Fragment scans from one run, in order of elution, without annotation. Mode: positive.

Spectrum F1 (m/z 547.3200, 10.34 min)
s (above 20% of base peak) | 417.2246 487.2824 528.5703 529.4741 530.3333
m (5-20%) | 443.4011 459.2999 488.6853 489.3942 512.3218

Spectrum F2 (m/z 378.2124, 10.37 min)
s (above 20% of base peak) | 97.0881 99.0133 113.0857 115.1248 141.1211 157.0784 248.1210 343.2480 360.2440 361.1543

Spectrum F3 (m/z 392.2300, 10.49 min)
s (above 20% of base peak) | 99.0506 113.1132 149.0847 150.0315 157.0752 279.1536 280.1945 357.2741 374.2841 375.2407

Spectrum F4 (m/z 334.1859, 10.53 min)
s (above 20% of base peak) | 97.0614 169.0600 171.1646 316.2445 317.1671
m (5-20%) | 99.1061 109.0697 111.0340 113.1317 149.1573

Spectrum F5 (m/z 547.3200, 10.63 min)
s (above 20% of base peak) | 487.2334 528.8138 529.4528 530.3262
m (5-20%) | 417.2998 428.3940 459.4079 489.3754 511.3150 512.2771

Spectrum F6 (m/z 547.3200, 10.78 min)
s (above 20% of base peak) | 417.3023 528.5901 529.4519 530.4125
m (5-20%) | 428.4016 487.4210 489.2967 503.4172 511.4207 512.3394

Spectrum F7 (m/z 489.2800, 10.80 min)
s (above 20% of base peak) | 317.1881 359.3622 377.2605 429.2822 431.3575 454.3140 470.7481 471.4337 472.3570 480.8959

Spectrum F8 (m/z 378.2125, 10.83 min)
s (above 20% of base peak) | 99.0620 113.0816 115.0983 141.1503 157.0898 248.1932 318.2172 343.1799 360.1350 361.2943

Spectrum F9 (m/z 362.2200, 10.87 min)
s (above 20% of base peak) | 345.2895
m (5-20%) | 97.1100 99.1048 101.1219 113.0989 123.0876 132.1739 157.1719 181.1313 327.0334

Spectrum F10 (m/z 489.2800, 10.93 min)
s (above 20% of base peak) | 317.0635 377.0922 429.1695 471.3065 472.3110 480.7959
m (5-20%) | 401.3415 415.2180 454.3661 470.3664

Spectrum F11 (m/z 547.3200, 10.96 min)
s (above 20% of base peak) | 487.1200 528.5494 529.4288 530.3672
m (5-20%) | 417.2538 428.3607 459.2443 489.1417 511.3621 512.3380

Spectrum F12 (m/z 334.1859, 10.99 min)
s (above 20% of base peak) | 97.1158 101.1260 111.1182 113.0829 167.1581 169.1289 171.1831 316.3040 317.2135
m (5-20%) | 149.1015

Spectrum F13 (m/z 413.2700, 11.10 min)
s (above 20% of base peak) | 301.1208 313.0740 395.2239
m (5-20%) | 209.1072 283.1045 311.3152 325.2809 353.1906 394.2462 396.1718

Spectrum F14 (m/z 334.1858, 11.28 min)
s (above 20% of base peak) | 99.1134 101.0903 113.1161 115.0877 157.0318 167.0892 169.1489 299.1624 316.2259 317.2287

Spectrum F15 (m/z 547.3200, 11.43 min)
s (above 20% of base peak) | 528.5097 529.4142 530.4446
m (5-20%) | 304.9697 417.2486 459.4451 487.2190 489.2917 503.2516 512.3930

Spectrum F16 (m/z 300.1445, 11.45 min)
s (above 20% of base peak) | 282.1711 283.1903
m (5-20%) | 199.1541 200.1956 254.2815 264.1736 265.2531
w (below 5%) | 212.2314 226.2548 284.0161

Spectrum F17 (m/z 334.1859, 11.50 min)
s (above 20% of base peak) | 97.1063 99.0584 101.1171 148.9884 169.0795 171.1899 299.1529 316.2836 317.2132
m (5-20%) | 109.1321

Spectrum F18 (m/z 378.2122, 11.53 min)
s (above 20% of base peak) | 97.0712 111.1529 113.1425 115.1229 157.0814 248.2535 318.2216 359.3497 360.2699 361.2940

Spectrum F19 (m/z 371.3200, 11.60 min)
s (above 20% of base peak) | 129.0313 147.0285 241.1487 259.1556
m (5-20%) | 111.0392 353.2468
w (below 5%) | 268.3325 283.2726 311.1973 354.2707

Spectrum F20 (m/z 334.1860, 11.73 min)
s (above 20% of base peak) | 97.1129 98.9892 101.0125 113.0735 115.1427 169.1472 171.1875 316.2953 317.2147
m (5-20%) | 157.1350

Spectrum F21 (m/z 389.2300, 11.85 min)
s (above 20% of base peak) | 132.1001 167.0437 258.2636 279.1272 371.2450 372.1711
m (5-20%) | 149.0287 329.1706 343.2596 370.3895

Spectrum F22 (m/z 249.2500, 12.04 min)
s (above 20% of base peak) | 118.1561 132.1205
m (5-20%) | 231.1505
w (below 5%) | 189.1004 191.1195 203.2289 207.2183

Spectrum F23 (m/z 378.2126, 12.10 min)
s (above 20% of base peak) | 97.1274 98.9706 115.1575 123.0864 141.1205 157.1855 343.1958 359.3707 360.2911 361.2733

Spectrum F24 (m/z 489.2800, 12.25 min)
s (above 20% of base peak) | 317.0978 335.1675 377.1738 429.1563 471.3737 472.2780 480.8163
m (5-20%) | 359.3116 431.3263 445.2605

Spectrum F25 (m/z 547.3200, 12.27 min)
s (above 20% of base peak) | 417.2690 528.6246 529.4266 530.4348
m (5-20%) | 459.2057 487.3009 489.3018 503.2806 511.4588 512.2955

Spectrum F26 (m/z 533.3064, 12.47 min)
s (above 20% of base peak) | 403.3333 473.3040 475.3794 489.2493 498.3441 514.7111 515.3816 516.4146 524.8691
m (5-20%) | 521.9370

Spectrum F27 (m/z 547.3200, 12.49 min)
s (above 20% of base peak) | 528.6008 529.4115 530.3535
m (5-20%) | 417.1578 459.3452 487.3618 489.2117 503.1754 511.3268 512.3160

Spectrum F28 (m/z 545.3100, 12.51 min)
s (above 20% of base peak) | 283.3063 413.2863 415.3490 485.3589 487.3150 509.4518 510.3352 526.6583 527.4346 528.3574

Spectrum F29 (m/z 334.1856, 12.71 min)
s (above 20% of base peak) | 97.0963 316.2552 317.1529
m (5-20%) | 98.9748 109.1288 113.1196 167.1850 169.1539 171.2067 299.2473

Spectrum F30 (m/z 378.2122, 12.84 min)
s (above 20% of base peak) | 97.0599 99.0867 101.1094 115.1419 123.1209 157.1305 248.2128 343.3006 360.2555 361.2659

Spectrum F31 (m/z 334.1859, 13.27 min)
s (above 20% of base peak) | 97.0254 99.1112 101.1197 115.1173 149.0463 169.1819 171.1033 215.0725 316.1955 317.1571

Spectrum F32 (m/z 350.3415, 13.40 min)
s (above 20% of base peak) | 171.1704 218.1021 332.1967 350.3376
m (5-20%) | 86.0766 143.0822 333.2693
w (below 5%) | 115.0015 168.1942 250.1595

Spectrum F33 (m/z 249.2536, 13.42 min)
s (above 20% of base peak) | 118.1280 132.1266
m (5-20%) | 231.1359
w (below 5%) | 189.1791 191.2130 203.2288 207.1103

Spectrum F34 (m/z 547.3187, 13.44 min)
s (above 20% of base peak) | 528.5947 529.4164 530.3795
m (5-20%) | 417.1864 459.4139 487.3561 489.4418 503.4307 511.3465 512.3095

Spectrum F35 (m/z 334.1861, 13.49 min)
s (above 20% of base peak) | 97.0626 113.0583 167.0335 171.1035 299.2481 316.1960 317.1891
m (5-20%) | 115.0409 149.0332 169.1268

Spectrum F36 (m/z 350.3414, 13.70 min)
s (above 20% of base peak) | 86.0778 171.1012 218.0884 332.2463 333.2962
m (5-20%) | 143.0872 182.1239 196.1651 308.3007 314.3076

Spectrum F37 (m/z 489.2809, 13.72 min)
s (above 20% of base peak) | 317.0853 359.2845 377.1276 429.2519 470.4903 471.3520 472.3170 480.8461
m (5-20%) | 431.3324 453.3133

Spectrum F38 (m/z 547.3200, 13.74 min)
s (above 20% of base peak) | 528.5294 529.4324 530.4268
m (5-20%) | 417.1786 459.2640 487.2931 489.3328 503.1127 511.2179 512.3417

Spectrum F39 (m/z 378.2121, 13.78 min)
s (above 20% of base peak) | 99.0696 113.0495 115.1237 123.1628 157.0744 248.1370 318.2442 343.2663 360.3239 361.2675

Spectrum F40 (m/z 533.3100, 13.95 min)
s (above 20% of base peak) | 473.2194 475.1982 497.3288 498.3053 514.5029 515.3854 516.3704 524.8680
m (5-20%) | 403.1809 433.1468

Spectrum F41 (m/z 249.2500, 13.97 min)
s (above 20% of base peak) | 118.1198 132.1341
m (5-20%) | 231.1588
w (below 5%) | 189.2067 191.1594 203.2351

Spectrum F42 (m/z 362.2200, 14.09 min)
s (above 20% of base peak) | 99.1083 327.2265 344.3757 345.1984
m (5-20%) | 101.0495 111.1426 113.0832 123.1058 132.0735 157.0949

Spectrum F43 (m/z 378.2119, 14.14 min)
s (above 20% of base peak) | 97.0463 99.0326 111.1187 113.1420 115.1093 157.0777 248.1479 318.2154 360.3167 361.2672

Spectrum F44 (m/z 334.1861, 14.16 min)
s (above 20% of base peak) | 97.1179 101.0874 113.0076 115.1029 169.1310 316.2853 317.2666
m (5-20%) | 149.0851 157.1135 171.1880

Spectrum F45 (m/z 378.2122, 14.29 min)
s (above 20% of base peak) | 97.1242 99.0528 113.0453 115.1416 123.1232 157.0507 318.1443 343.2338 360.2592 361.2711

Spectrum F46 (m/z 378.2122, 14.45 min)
s (above 20% of base peak) | 97.0789 99.0680 114.9694 123.0258 157.0151 248.1686 343.1953 359.2462 360.2413 361.1584

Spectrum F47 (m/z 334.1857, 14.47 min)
s (above 20% of base peak) | 97.1060 101.0673 316.1912 317.1695
m (5-20%) | 113.1186 167.0754 169.1379 171.1497 215.1474 299.1261

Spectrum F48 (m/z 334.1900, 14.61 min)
s (above 20% of base peak) | 109.0711 113.1301 115.1508 169.0896 171.1168 316.2162 317.1988
m (5-20%) | 157.1069 271.2169 299.0940

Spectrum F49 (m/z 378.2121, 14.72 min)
s (above 20% of base peak) | 99.0521 111.1023 115.0699 123.0505 157.1068 248.2410 318.2880 343.3265 360.2856 361.2592

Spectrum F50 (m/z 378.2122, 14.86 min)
s (above 20% of base peak) | 97.1030 99.0612 113.0142 115.1215 141.0453 157.0811 318.1692 343.1740 360.2427 361.1549

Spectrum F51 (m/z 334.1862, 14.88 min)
s (above 20% of base peak) | 97.0604 101.1397 115.1539 171.1969 316.3109 317.2092
m (5-20%) | 113.0658 149.1184 169.1504 299.2021

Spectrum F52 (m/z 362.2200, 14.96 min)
s (above 20% of base peak) | 344.2681 345.1625
m (5-20%) | 97.1112 99.1034 101.0578 111.0506 123.0864 157.0486 260.2701 327.2432

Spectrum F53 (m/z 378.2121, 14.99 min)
s (above 20% of base peak) | 97.0941 99.0320 101.0611 113.0338 115.0798 141.1543 157.0834 343.2540 360.3014 361.1919

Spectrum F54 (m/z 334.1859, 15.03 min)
s (above 20% of base peak) | 97.1223 99.1078 101.1066 113.0581 115.1345 167.1295 215.2451 299.2630 316.3319 317.1863

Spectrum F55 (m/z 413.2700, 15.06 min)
s (above 20% of base peak) | 301.1436 313.1562 395.2833
m (5-20%) | 171.0505 188.9146 269.1743 283.1257 324.9562 353.2863 394.3823

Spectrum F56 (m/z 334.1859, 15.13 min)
s (above 20% of base peak) | 101.0849 115.0920 169.1515 171.1569 299.1751 316.2549 317.1647
m (5-20%) | 113.0760 149.0972 215.2640

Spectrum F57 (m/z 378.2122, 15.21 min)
s (above 20% of base peak) | 97.0553 98.9758 111.0498 113.0001 115.0390 157.1217 343.2467 359.2605 360.2508 361.2638

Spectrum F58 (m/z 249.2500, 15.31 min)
s (above 20% of base peak) | 118.0947 132.1119
m (5-20%) | 231.1384
w (below 5%) | 189.2028 191.2068 203.2591 207.2235

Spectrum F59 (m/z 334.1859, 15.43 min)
s (above 20% of base peak) | 101.1064 148.9709 171.1422 299.1656 316.2704 317.2541
m (5-20%) | 99.0524 111.1192 113.0770 169.1467

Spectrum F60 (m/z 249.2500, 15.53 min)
s (above 20% of base peak) | 118.1160 132.1056
m (5-20%) | 231.1667
w (below 5%) | 203.2489

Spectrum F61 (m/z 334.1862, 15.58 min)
s (above 20% of base peak) | 97.1145 101.0368 109.1439 157.1885 169.1599 171.1559 215.0639 299.2489 316.2813 317.1815

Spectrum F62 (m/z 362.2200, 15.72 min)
s (above 20% of base peak) | 99.1105 327.1535 345.1791
m (5-20%) | 101.1375 111.0281 113.1464 115.0594 123.0996 157.1133 260.3192

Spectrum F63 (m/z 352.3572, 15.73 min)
s (above 20% of base peak) | 334.3307 335.3177
m (5-20%) | 137.1687 171.1144 218.2112 220.2015 222.2343 238.2131 292.2505 294.2043

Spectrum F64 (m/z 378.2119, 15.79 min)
s (above 20% of base peak) | 97.0843 99.0425 123.0896 157.1645 248.2188 318.1560 343.2276 359.3777 360.3405 361.2294

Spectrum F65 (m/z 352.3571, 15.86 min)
s (above 20% of base peak) | 292.2499 334.2574 335.3844
m (5-20%) | 166.1453 171.1631 264.2562 282.2893 294.2749 306.2866 310.2227

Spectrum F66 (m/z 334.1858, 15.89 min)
s (above 20% of base peak) | 101.1353 115.1577 169.1230 171.1740 316.3413 317.1796
m (5-20%) | 97.0875 111.1108 215.2437 274.2430

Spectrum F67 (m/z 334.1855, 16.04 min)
s (above 20% of base peak) | 97.1352 99.1069 115.1395 149.1121 167.1742 171.2105 274.2881 299.1740 316.1880 317.1965

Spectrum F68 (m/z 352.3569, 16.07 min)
s (above 20% of base peak) | 334.2609 335.3377
m (5-20%) | 123.0123 217.9375 220.2458 222.2127 265.2276 292.2329 294.2192 316.2031

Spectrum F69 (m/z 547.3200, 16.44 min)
s (above 20% of base peak) | 417.1966 529.3098 530.4517
m (5-20%) | 305.1346 475.3337 487.4094 489.2274 511.3571 512.3701 538.8663

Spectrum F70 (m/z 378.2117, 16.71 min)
s (above 20% of base peak) | 99.0566 113.1190 115.1560 141.1502 157.0865 248.0992 318.2446 359.3921 360.3141 361.2547

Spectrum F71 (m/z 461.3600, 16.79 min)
s (above 20% of base peak) | 99.0785 141.1018 155.0788 289.1766 303.1852 307.2543 321.1860 443.3206
m (5-20%) | 149.0067 444.3667

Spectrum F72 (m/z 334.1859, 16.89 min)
s (above 20% of base peak) | 101.1261 157.1630 169.0312 171.0376 215.1505 299.2725 316.3097 317.2217
m (5-20%) | 99.1293 149.0677

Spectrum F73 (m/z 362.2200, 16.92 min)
s (above 20% of base peak) | 344.3040 345.1677
m (5-20%) | 97.1344 99.1031 101.0753 115.1345 132.0736 157.0789 302.1742 327.1726

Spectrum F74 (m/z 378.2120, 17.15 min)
s (above 20% of base peak) | 97.0450 99.0167 113.0870 115.1370 157.0995 318.1319 343.2368 360.2756 361.2317
m (5-20%) | 359.3386

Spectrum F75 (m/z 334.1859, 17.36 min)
s (above 20% of base peak) | 97.0681 101.0901 113.1132 115.1450 157.1422 169.1076 171.1502 299.2644 317.1672
m (5-20%) | 99.1231

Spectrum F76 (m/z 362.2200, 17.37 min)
s (above 20% of base peak) | 113.0568 344.1608 345.2082
m (5-20%) | 97.0835 99.0654 101.1173 115.1379 123.0874 157.1245 327.2463

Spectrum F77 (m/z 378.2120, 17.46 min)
s (above 20% of base peak) | 97.1219 99.1052 113.0274 141.0532 157.2051 248.2509 318.2544 343.1294 360.3094 361.2281

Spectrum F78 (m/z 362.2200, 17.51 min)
s (above 20% of base peak) | 99.1339 302.0628 345.1916
m (5-20%) | 97.1282 101.0868 113.0871 132.0909 157.0499 230.2469 327.0141

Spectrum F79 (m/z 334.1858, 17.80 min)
s (above 20% of base peak) | 97.0939 316.2548 317.2682
m (5-20%) | 113.0994 149.0764 157.1194 169.0926 170.9975 215.1857 299.1813

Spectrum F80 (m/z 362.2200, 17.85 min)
s (above 20% of base peak) | 99.1002 327.3081 345.2139
m (5-20%) | 113.1177 115.0940 123.1411 132.1089 133.1108 157.1346 215.1627

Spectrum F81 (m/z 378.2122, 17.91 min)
s (above 20% of base peak) | 99.0047 113.1393 115.0351 157.1508 248.2032 318.1520 343.2300 359.3295 360.2601 361.1471

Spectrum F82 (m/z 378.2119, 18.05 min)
s (above 20% of base peak) | 99.0968 101.0885 113.1001 115.0166 156.9888 318.2049 343.2032 359.4301 360.2364 361.1932

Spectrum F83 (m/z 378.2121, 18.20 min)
s (above 20% of base peak) | 99.1241 113.1255 115.1230 123.1408 157.0589 195.1276 318.1479 343.2050 360.3028 361.2592

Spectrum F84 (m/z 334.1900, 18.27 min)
s (above 20% of base peak) | 101.0806 113.1356 157.1459 169.1278 316.2757 317.1923
m (5-20%) | 149.0847 167.1479 171.1895 299.2592

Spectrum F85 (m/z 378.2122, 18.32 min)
s (above 20% of base peak) | 99.0275 113.1391 115.0669 141.1299 157.1033 248.2288 318.1197 343.2071 360.2664 361.2185

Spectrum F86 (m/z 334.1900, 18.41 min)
s (above 20% of base peak) | 97.1293 101.1155 115.1562 215.2080 316.2823 317.1859
m (5-20%) | 113.0775 167.1582 169.1711 274.2372

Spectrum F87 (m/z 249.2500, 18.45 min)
s (above 20% of base peak) | 118.1267 132.0956
m (5-20%) | 231.1541
w (below 5%) | 189.1922 191.1015 203.1761 207.1062

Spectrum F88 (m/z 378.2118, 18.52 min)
s (above 20% of base peak) | 97.0316 99.0600 101.1276 113.0311 157.1906 248.1416 318.3059 343.2357 360.2759 361.2480

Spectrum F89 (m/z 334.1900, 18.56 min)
s (above 20% of base peak) | 97.1208 101.0240 157.1208 171.2014 215.2077 299.2133 316.1714 317.1889
m (5-20%) | 113.0497 169.0880

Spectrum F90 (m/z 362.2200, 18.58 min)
s (above 20% of base peak) | 99.0412 327.1941 344.2731 345.1549
m (5-20%) | 97.0896 101.1352 132.1765 157.1210 231.2821 302.2272

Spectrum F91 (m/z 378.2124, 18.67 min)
s (above 20% of base peak) | 99.0085 113.0349 115.0815 123.0309 141.0923 157.0458 318.0769 359.2953 360.2298 361.2137

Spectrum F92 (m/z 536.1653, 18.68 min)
s (above 20% of base peak) | 149.0450 281.0512 299.0619 415.0370
m (5-20%) | 147.0658 221.0845 223.0637 341.0178 344.9767 359.0288

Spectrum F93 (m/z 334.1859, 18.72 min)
s (above 20% of base peak) | 97.0853 99.1328 171.1524 316.3464 317.1133
m (5-20%) | 109.0975 113.1266 157.1408 169.2070 299.1874

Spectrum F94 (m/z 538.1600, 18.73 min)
s (above 20% of base peak) | 505.1241 521.0760
m (5-20%) | 281.0420 282.0113 283.0085 504.4985
w (below 5%) | 299.0150 301.0205 519.6040

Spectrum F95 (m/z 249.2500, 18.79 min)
s (above 20% of base peak) | 118.1379 132.0986
m (5-20%) | 231.1298
w (below 5%) | 189.0531

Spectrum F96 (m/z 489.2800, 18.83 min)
s (above 20% of base peak) | 317.2439 327.3016 328.2617 377.1702 431.3109 453.2846 470.5559 471.3774 472.3015 480.9100

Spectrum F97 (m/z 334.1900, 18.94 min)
s (above 20% of base peak) | 97.1337 101.1238 115.1157 157.1153 171.0784 215.1676 316.2891 317.2446
m (5-20%) | 123.1213 149.0617

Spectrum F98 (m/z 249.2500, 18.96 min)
s (above 20% of base peak) | 118.1212 132.0573
m (5-20%) | 231.1699
w (below 5%) | 203.1312

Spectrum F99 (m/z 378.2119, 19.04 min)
s (above 20% of base peak) | 97.1141 99.0623 115.0578 141.0858 157.0974 248.1169 318.2108 343.2227 360.2785 361.2457

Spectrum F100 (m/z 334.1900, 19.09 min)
s (above 20% of base peak) | 97.0661 99.0599 101.1058 113.0918 115.0117 171.1663 215.1423 299.0973 316.1712 317.1894

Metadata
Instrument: LTQ Velos ETD
This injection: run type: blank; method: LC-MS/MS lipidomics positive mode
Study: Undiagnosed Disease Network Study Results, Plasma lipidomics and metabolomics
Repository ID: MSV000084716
